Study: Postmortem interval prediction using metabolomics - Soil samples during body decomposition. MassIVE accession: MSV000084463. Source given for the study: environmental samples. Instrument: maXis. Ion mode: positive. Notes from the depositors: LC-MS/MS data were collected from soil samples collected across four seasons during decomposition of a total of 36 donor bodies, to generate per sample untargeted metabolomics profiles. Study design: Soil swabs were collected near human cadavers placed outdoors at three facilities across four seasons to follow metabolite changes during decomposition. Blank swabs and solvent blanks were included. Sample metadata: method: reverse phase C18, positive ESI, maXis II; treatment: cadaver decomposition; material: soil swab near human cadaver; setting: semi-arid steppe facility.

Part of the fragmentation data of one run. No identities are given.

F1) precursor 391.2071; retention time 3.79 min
121.0891: 28
123.0846: 36
149.0025: 30
149.0188: 32
149.0584: 30
210.0873: 28
227.1190: 32
233.0777: 52
349.1555: 47
372.1156: 34
373.2095: 42
385.1378: 30
389.1757: 30
391.2046: 100

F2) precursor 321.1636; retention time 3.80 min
89.0243: 14
182.1070: 13
203.0695: 19
275.0832: 12
287.1576: 13
293.2271: 18
297.1385: 12
301.0443: 15
319.0778: 16
319.1392: 15
319.1990: 16
319.2215: 16
319.2558: 10
321.1631: 100

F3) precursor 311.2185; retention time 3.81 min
99.0507: 27
133.0974: 25
151.1114: 30
155.0995: 39
169.1244: 38
185.1239: 26
189.1252: 29
207.1393: 39
211.1644: 100
293.1345: 26
293.1718: 29
293.2196: 81
294.2007: 34
295.1979: 44

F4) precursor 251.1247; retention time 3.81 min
149.0279: 14
175.1269: 14
178.0437: 6
178.9909: 13
179.9766: 9
187.1036: 5
211.0692: 13
230.0748: 14
245.1052: 9
249.1036: 8
251.1265: 100

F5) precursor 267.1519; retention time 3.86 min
130.9861: 12
151.1479: 11
156.1094: 14
159.1175: 15
171.0343: 14
175.0932: 12
181.0908: 15
197.0070: 14
205.1288: 12
223.1049: 11
231.1752: 15
251.1370: 27
262.1104: 15
267.1546: 100

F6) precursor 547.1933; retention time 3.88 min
233.0757: 12
337.1026: 100
338.1068: 13
339.1086: 5

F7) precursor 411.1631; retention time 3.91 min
137.0957: 8
226.0786: 8
240.0758: 9
257.0428: 8
269.1393: 9
285.0719: 8
291.1099: 11
351.1314: 20
392.2310: 16
401.0353: 10
409.1216: 8
409.2068: 17
409.2593: 8
411.1631: 100

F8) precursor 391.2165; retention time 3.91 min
149.0984: 19
175.0711: 28
203.1257: 28
213.1141: 37
217.1305: 19
231.1225: 57
233.0762: 22
245.1298: 39
351.1719: 18
355.2076: 31
373.1660: 28
373.2200: 100
374.2349: 22
389.1908: 33

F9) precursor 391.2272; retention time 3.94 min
107.0490: 12
132.0830: 12
149.0079: 15
149.0261: 13
203.1210: 12
217.1438: 11
229.1051: 13
245.1359: 22
251.1206: 14
355.2117: 35
356.2196: 11
373.2265: 100
374.2253: 29
389.1865: 16

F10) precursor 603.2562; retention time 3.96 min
243.0978: 5
261.1066: 12
262.1136: 4
263.1320: 4
337.1004: 12
338.1131: 4
363.1759: 4
365.1344: 100
365.1872: 7
366.1290: 23
367.1335: 6

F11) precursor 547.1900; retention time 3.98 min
233.0756: 18
337.1035: 100
338.1061: 27

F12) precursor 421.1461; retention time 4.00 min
163.9550: 12
187.1234: 10
209.0798: 19
229.1587: 11
255.1308: 8
259.1784: 11
261.1150: 10
262.0919: 12
267.9830: 10
329.1750: 9
401.1834: 10
419.1535: 17
419.2143: 49
421.1523: 100

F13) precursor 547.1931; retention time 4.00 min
179.0078: 16
233.0647: 17
245.0865: 11
261.1088: 29
307.1053: 10
307.1487: 35
309.1581: 37
327.1237: 13
331.0648: 10
337.1000: 100
338.0464: 13
338.0983: 28
392.1366: 10
545.2026: 10

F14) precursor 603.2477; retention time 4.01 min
261.1100: 20
262.1117: 5
365.1346: 100
366.1388: 27

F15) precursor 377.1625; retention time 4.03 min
105.0346: 41
131.0798: 35
149.0432: 27
153.0874: 28
162.0021: 43
163.0692: 72
179.0003: 30
258.0356: 50
258.0944: 100
267.1168: 46
273.1365: 34
292.1699: 27
359.2454: 33
375.1889: 29

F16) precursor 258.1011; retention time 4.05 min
106.0383: 41
134.9300: 23
139.0742: 23
159.1212: 22
163.0737: 100
164.0768: 79
178.9945: 21
196.1454: 23
197.0114: 61
215.0208: 52
234.7779: 22
239.1652: 26
240.0937: 22
240.1222: 26

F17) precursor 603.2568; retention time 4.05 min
261.1082: 32
262.1118: 4
365.1340: 100
366.1367: 24

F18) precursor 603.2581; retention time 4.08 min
261.1082: 43
262.1132: 6
365.1334: 100
365.1951: 4
366.1373: 25

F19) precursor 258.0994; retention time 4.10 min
99.0780: 15
105.0346: 35
160.9927: 27
164.0782: 31
179.0004: 29
197.0102: 24
209.0674: 17
210.0681: 12
215.0228: 100
216.0267: 18
239.1283: 22
240.1272: 23
249.1105: 13
258.0959: 30

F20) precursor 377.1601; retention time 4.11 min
105.0303: 25
149.0640: 51
150.0679: 25
163.0521: 21
191.0633: 29
197.0130: 24
207.0509: 19
245.0719: 20
258.0982: 100
259.1071: 30
277.0604: 20
295.0905: 61
313.0965: 20
314.0915: 31

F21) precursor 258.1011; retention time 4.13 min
105.0300: 55
119.0956: 30
123.0500: 45
163.0276: 29
163.0748: 50
164.0440: 40
164.0776: 37
165.0913: 41
197.0139: 76
235.0141: 32
239.1339: 34
240.1292: 100
256.2068: 29
258.1040: 25

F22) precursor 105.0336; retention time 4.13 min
98.9843: 13
105.0333: 100

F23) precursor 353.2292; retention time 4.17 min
97.0942: 2
149.0652: 3
175.1114: 6
183.0958: 3
207.1701: 3
234.9981: 4
263.1892: 3
295.2318: 3
329.1299: 3
337.2497: 3
351.1207: 5
351.1674: 6
351.2105: 12
353.2296: 100

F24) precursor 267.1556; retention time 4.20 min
99.0703: 5
111.0748: 5
124.0427: 6
139.1291: 8
149.1250: 5
151.0396: 6
185.1536: 5
207.0295: 6
209.1117: 7
213.1100: 5
231.1518: 7
233.1685: 6
251.1432: 5
267.1560: 100

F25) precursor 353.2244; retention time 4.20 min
107.0831: 6
147.0836: 6
195.1337: 7
196.0997: 8
235.1257: 7
259.0471: 4
279.1198: 8
292.2699: 6
315.1567: 6
318.2069: 6
351.1319: 11
351.1852: 20
351.2232: 13
353.2296: 100

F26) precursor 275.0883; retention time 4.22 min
95.0491: 5
100.0864: 6
141.0773: 7
157.1531: 6
183.1453: 6
217.0721: 7
217.1319: 7
230.9593: 4
233.0757: 8
255.1598: 2
273.1457: 8
273.1713: 4
275.0893: 100

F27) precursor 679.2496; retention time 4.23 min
337.1023: 52
338.1039: 9
365.1325: 100
366.1396: 33
367.2181: 4

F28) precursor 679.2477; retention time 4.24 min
337.1051: 61
338.1014: 9
365.1355: 100
366.1339: 33
367.1259: 6
367.1553: 5

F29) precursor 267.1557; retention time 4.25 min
98.1064: 13
138.1243: 8
158.9960: 8
164.1120: 8
230.1946: 7
231.1355: 9
233.9647: 4
243.0163: 9
248.1591: 7
251.1342: 9
265.1211: 4
267.1537: 100

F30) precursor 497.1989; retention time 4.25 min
95.0471: 8
175.1102: 7
177.1333: 7
197.0895: 8
259.0899: 51
260.0960: 21
261.0663: 21
261.1103: 100
262.1147: 9
338.1119: 7
437.1703: 13
439.1757: 8
495.2469: 11
497.2011: 68

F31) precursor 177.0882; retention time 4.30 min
150.0067: 7
177.0859: 100

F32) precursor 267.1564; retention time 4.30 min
87.0435: 16
109.0967: 12
122.1084: 9
183.1035: 9
191.7679: 3
193.1181: 9
195.0847: 7
199.0658: 5
205.1236: 6
210.1443: 12
213.1136: 6
215.0229: 6
219.1579: 7
267.1543: 100

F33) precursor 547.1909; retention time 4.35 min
233.0515: 7
233.0777: 12
234.0823: 4
337.1028: 100
338.0652: 5
338.1095: 24

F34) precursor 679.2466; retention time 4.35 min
337.1011: 48
338.1005: 11
365.1341: 100
365.1954: 6
366.1367: 24
367.1395: 4

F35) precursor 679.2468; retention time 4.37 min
337.1039: 55
338.1089: 6
365.1353: 100
366.1349: 18
367.1420: 4

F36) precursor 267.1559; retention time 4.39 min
119.0842: 14
137.1097: 4
145.1006: 11
156.1080: 16
160.0343: 18
160.9987: 11
181.1198: 17
183.1018: 10
184.1029: 13
239.1163: 8
249.0797: 9
249.1520: 23
249.2187: 11
267.1545: 100

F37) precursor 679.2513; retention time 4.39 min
337.1020: 53
338.1086: 6
365.1345: 100
366.1404: 21
367.1486: 4

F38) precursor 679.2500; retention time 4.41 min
337.1023: 62
338.1049: 9
365.1347: 100
365.1916: 4
366.1367: 25

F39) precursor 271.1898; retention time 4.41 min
133.1034: 6
211.0992: 7
216.0338: 7
235.0742: 12
235.1196: 9
235.1870: 12
252.1492: 8
253.1487: 14
253.2075: 10
253.2315: 9
255.0752: 12
267.0549: 10
271.1900: 100

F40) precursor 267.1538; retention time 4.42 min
86.1009: 10
105.0359: 8
115.1133: 10
125.1349: 12
145.0824: 11
164.0704: 8
181.1263: 9
203.0667: 7
207.1974: 8
215.0186: 8
235.1301: 9
241.0374: 9
249.0749: 12
267.1557: 100

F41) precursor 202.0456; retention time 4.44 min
84.9602: 68
91.0485: 100
119.0869: 88
178.9989: 54

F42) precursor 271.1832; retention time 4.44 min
95.0905: 100
99.0399: 75
149.0531: 63
153.0865: 59
156.0998: 64
165.0658: 98
189.1307: 65
211.1682: 53
217.0649: 58
235.2057: 52
242.1172: 49
250.0411: 64
250.1207: 53
253.1801: 52

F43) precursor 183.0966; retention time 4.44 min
109.1038: 25
123.0848: 19
137.0818: 18
143.8140: 5
156.1228: 20
159.9677: 13
160.9690: 19
165.0793: 23
165.0992: 14
173.0716: 25
177.9755: 20
183.1006: 100

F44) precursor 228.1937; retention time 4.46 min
93.0738: 23
97.1049: 21
109.0988: 28
129.0939: 20
149.0655: 51
150.0679: 19
153.0833: 24
155.1080: 46
167.1122: 46
175.1451: 36
193.1592: 72
211.1002: 54
211.1298: 58
228.1955: 100

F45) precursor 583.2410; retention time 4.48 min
95.0540: 12
201.1250: 8
261.1313: 6
267.1445: 7
275.1216: 8
338.1032: 9
404.1750: 8
463.1942: 14
464.1933: 6
523.2208: 31
580.3444: 6
581.3122: 6
581.3589: 10
583.2352: 100

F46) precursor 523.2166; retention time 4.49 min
111.0827: 11
161.1322: 11
201.1146: 12
201.1577: 12
234.9625: 12
261.1088: 16
348.1634: 11
403.1609: 18
463.1837: 18
520.2990: 11
521.2059: 11
521.2579: 11
521.3615: 16
523.2109: 100

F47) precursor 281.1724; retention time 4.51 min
93.0312: 8
101.0442: 8
149.0996: 10
149.1330: 9
166.0729: 10
185.1465: 9
211.0723: 9
212.0915: 12
236.0548: 11
241.1401: 11
245.1601: 8
245.2141: 10
273.0641: 8
281.1721: 100

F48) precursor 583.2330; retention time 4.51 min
143.9752: 7
177.1247: 6
201.1301: 13
267.1554: 12
295.2289: 6
337.1059: 14
403.1063: 12
463.1769: 13
523.2163: 30
524.2202: 10
580.3003: 10
581.3135: 10
581.3538: 11
583.2284: 100

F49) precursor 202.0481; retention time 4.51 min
87.0283: 16
93.0717: 7
189.0048: 4
202.0462: 100

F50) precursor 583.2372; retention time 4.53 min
143.1158: 5
183.1228: 5
201.1309: 7
267.1617: 11
268.1523: 5
365.1334: 5
403.1675: 6
463.1323: 6
463.1966: 17
523.1951: 15
523.2294: 16
524.2180: 7
581.3224: 6
583.2402: 100

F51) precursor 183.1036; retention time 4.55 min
93.0601: 67
97.0600: 90
98.9676: 100
147.0728: 90
156.1422: 90
156.9770: 94
159.9622: 81
161.9690: 56
165.0906: 43
166.0333: 51

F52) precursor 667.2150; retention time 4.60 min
337.1050: 68
338.1154: 10
353.0310: 7
353.0967: 100
354.0989: 17

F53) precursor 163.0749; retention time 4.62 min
105.0340: 18
163.0740: 100

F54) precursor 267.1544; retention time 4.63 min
95.0730: 49
152.1097: 75
169.0744: 29
176.1156: 65
209.0686: 87
221.0242: 83
225.0686: 63
245.0699: 63
249.1664: 87
251.1247: 100
251.1785: 94
252.2015: 87

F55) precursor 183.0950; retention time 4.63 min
97.9705: 11
110.9753: 8
119.0850: 20
123.0754: 17
123.1199: 29
123.9771: 13
141.0932: 18
155.0497: 17
156.1321: 10
159.9735: 67
165.0891: 34
176.9992: 8
177.9835: 11
183.0988: 100

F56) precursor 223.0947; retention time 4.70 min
133.0730: 12
149.0353: 7
177.0119: 35
177.0544: 69
178.0582: 20
192.0791: 26
207.1265: 19
223.0916: 100

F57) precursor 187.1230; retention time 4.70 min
99.0734: 100
129.1049: 88
187.1231: 43

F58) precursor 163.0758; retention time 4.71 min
91.9787: 7
99.9771: 9
105.0339: 78
106.0311: 16
163.0728: 100

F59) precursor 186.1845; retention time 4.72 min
116.1085: 4
132.0861: 13
180.0160: 11
186.1871: 100

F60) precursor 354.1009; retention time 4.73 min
93.0623: 21
118.0872: 26
163.0782: 23
168.1071: 22
173.0949: 21
193.0957: 23
225.1156: 22
257.1937: 27
263.0780: 28
276.1637: 23
301.1474: 32
335.2480: 23
352.2196: 46
354.0962: 100

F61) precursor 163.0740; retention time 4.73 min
103.0567: 11
105.0347: 39
106.0360: 14
163.0778: 100

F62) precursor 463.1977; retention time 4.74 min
157.0978: 6
171.0997: 6
245.1445: 7
251.1283: 6
261.1162: 11
291.2065: 7
347.1138: 11
405.2526: 5
444.2570: 6
445.2745: 6
447.2957: 6
461.2199: 6
461.2838: 8
463.1966: 100

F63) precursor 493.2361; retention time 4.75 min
113.0531: 9
125.0901: 8
151.0773: 7
173.0782: 9
183.1096: 7
185.1213: 7
237.1419: 7
242.9955: 8
298.2348: 8
305.0121: 7
431.2245: 9
491.2331: 13
491.3060: 18
493.2396: 100

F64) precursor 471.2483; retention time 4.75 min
163.1150: 33
227.0168: 22
227.1288: 100
228.1294: 31
233.0728: 63
245.1385: 32
261.1002: 78
263.1394: 25
350.1980: 20
369.1797: 22
375.1786: 25
453.2516: 47
469.1143: 21
469.1822: 34

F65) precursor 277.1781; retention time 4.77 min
103.0777: 20
117.0730: 18
125.0594: 22
136.0105: 21
138.1383: 23
139.0822: 17
155.0681: 18
187.1074: 21
198.1231: 16
218.1066: 24
233.1395: 21
261.1283: 15
275.2785: 18
277.1750: 100

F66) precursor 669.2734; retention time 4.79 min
227.1452: 24
231.0602: 13
337.0746: 13
337.1015: 24
353.0842: 20
353.1498: 19
365.1631: 13
429.1913: 13
489.2053: 16
549.2028: 14
609.2426: 24
610.2589: 9
667.2783: 18
669.2700: 100

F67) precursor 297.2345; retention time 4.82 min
109.0609: 20
123.1127: 22
148.1222: 20
175.1199: 31
177.1081: 17
209.1428: 20
235.1976: 21
239.0500: 19
243.2104: 30
257.2308: 21
279.1974: 25
279.2266: 100
280.2384: 35
295.1850: 17

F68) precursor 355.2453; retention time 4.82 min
125.0936: 19
131.0904: 22
139.0777: 31
149.0431: 23
165.0536: 25
195.0914: 29
224.0307: 23
226.1039: 30
255.0946: 29
267.0240: 23
267.1303: 21
287.0680: 22
353.1084: 21
353.2187: 100

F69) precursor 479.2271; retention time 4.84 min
97.0686: 11
123.0289: 10
233.0613: 60
233.0787: 100
234.0761: 19
235.1282: 10
250.2119: 11
269.1339: 21
337.1070: 17
453.1307: 10
461.2218: 11
465.3119: 13
477.2463: 23
477.2854: 14

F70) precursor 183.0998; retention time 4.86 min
125.0751: 15
139.1097: 14
141.9351: 12
156.1426: 15
159.9667: 43
165.0594: 12
165.1004: 10
183.0962: 100

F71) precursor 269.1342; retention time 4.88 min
107.0829: 16
127.1158: 15
150.0885: 17
164.1125: 14
167.1103: 17
181.0841: 13
203.0674: 17
233.1950: 15
235.1945: 18
243.1668: 15
245.0775: 11
251.1709: 13
267.1475: 21
269.1306: 100

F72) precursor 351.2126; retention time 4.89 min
123.0408: 9
123.0744: 12
177.1074: 9
185.0299: 6
233.0846: 18
247.1090: 10
261.2147: 7
290.2242: 9
315.1003: 10
327.1537: 12
333.3029: 10
349.1100: 8
349.1952: 35
351.2176: 100

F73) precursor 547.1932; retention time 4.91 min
233.0761: 23
335.0845: 6
337.1028: 100
338.1014: 18
339.1120: 4

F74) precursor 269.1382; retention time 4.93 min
95.0269: 26
105.0368: 25
109.0676: 26
153.0952: 40
167.1266: 32
195.1503: 26
205.1931: 31
221.2180: 28
224.1242: 32
224.2369: 37
225.1949: 44
226.9604: 36
251.1666: 58
269.1390: 100

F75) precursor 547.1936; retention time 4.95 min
233.0751: 8
335.1081: 5
337.0237: 5
337.1005: 100
338.1096: 26
545.3018: 6

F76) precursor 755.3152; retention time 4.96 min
189.0938: 5
195.1145: 8
279.1337: 5
365.1330: 10
373.1848: 6
455.2133: 6
635.2963: 7
636.2387: 6
695.2109: 6
695.2844: 14
696.2143: 8
696.2919: 11
711.9839: 6
755.3086: 100

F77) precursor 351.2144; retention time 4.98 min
99.0390: 12
109.0253: 14
149.0831: 21
163.0789: 11
165.0889: 10
189.1511: 13
216.1373: 9
223.1018: 9
233.0970: 9
313.2194: 13
333.1877: 11
349.1866: 21
349.2072: 24
351.2107: 100

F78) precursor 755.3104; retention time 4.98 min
149.0830: 10
253.1618: 19
255.1625: 9
283.1214: 9
395.1854: 14
396.1844: 11
411.2155: 12
456.1876: 11
594.3123: 9
635.2756: 26
695.2822: 51
696.2957: 13
753.4626: 9
755.3101: 100

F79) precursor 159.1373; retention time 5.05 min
83.0529: 38
84.0878: 17
87.0430: 15
89.0508: 13
101.0631: 21
159.1402: 100

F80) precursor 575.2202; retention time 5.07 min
101.0579: 5
175.0599: 5
227.1197: 7
233.0709: 11
261.1084: 54
262.1107: 12
335.2247: 6
337.0997: 100
338.1050: 26
365.1346: 54
366.1458: 11
555.3365: 6
557.3337: 4
573.2900: 5

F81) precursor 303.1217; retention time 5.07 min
109.0279: 100
151.1194: 56
153.1631: 62
178.9198: 56
186.9578: 67
233.0748: 44
245.1197: 58
251.1274: 34
259.1417: 47
262.1049: 80
267.1602: 63
283.0087: 57
286.9961: 64
301.1269: 56

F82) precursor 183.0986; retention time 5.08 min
95.0528: 20
95.0697: 12
141.9680: 13
156.1362: 13
159.9747: 13
165.0851: 14
183.0961: 100

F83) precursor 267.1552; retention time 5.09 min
112.1234: 12
157.0038: 9
163.0800: 7
198.0677: 6
215.0277: 7
222.1873: 2
225.1261: 8
233.1703: 7
245.0798: 11
249.1916: 7
264.0540: 8
267.1555: 100

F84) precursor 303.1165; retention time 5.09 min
101.0190: 12
105.0336: 11
107.0882: 7
142.1362: 11
187.1183: 13
197.1879: 11
229.1552: 9
239.2005: 9
249.1762: 10
259.1495: 12
265.1632: 13
267.1964: 9
283.2213: 12
303.1191: 100

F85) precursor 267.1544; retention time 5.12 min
89.0600: 12
108.0852: 12
141.0781: 13
162.1039: 14
173.1242: 13
175.1062: 12
197.0186: 10
249.1518: 12
251.1508: 8
267.1545: 100

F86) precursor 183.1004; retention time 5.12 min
95.0826: 34
113.9624: 52
123.1175: 34
125.0624: 44
137.0624: 50
156.1422: 46
159.9522: 100
159.9797: 30
165.0705: 44
165.0901: 65
170.0419: 50
177.9615: 42

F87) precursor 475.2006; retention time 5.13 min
103.0587: 16
148.0380: 21
149.0017: 21
149.0569: 26
163.0765: 54
201.1519: 18
262.0778: 25
264.0635: 17
269.1790: 19
291.1512: 17
359.1345: 17
361.1157: 19
369.1262: 15
475.2058: 100

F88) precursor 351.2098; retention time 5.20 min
84.0378: 8
91.0571: 7
142.9361: 9
163.0710: 9
180.0723: 9
251.1221: 10
259.2051: 7
295.1585: 8
331.1908: 9
333.1809: 9
349.1602: 12
349.1941: 27
349.2335: 8
351.2132: 100

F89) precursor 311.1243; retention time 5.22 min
142.9338: 72
163.0651: 26
189.1111: 33
247.1554: 38
252.2316: 26
273.1973: 25
277.2116: 44
291.1921: 34
293.1997: 22
295.2011: 47
295.2267: 32
309.1520: 31
309.2052: 34
311.1203: 100

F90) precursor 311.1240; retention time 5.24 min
91.0513: 11
159.1183: 11
183.1232: 14
189.1180: 19
211.1282: 13
231.2263: 21
233.1930: 13
277.1011: 14
277.2117: 13
291.1951: 25
292.1960: 13
295.2256: 18
309.2070: 17
311.1233: 100

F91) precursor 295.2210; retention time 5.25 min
93.0422: 15
111.1145: 25
125.1296: 19
149.1250: 16
159.1143: 14
171.0837: 21
173.1304: 13
179.1454: 34
181.1672: 15
193.2278: 15
205.0638: 14
277.2157: 100
278.2217: 20
279.2271: 44
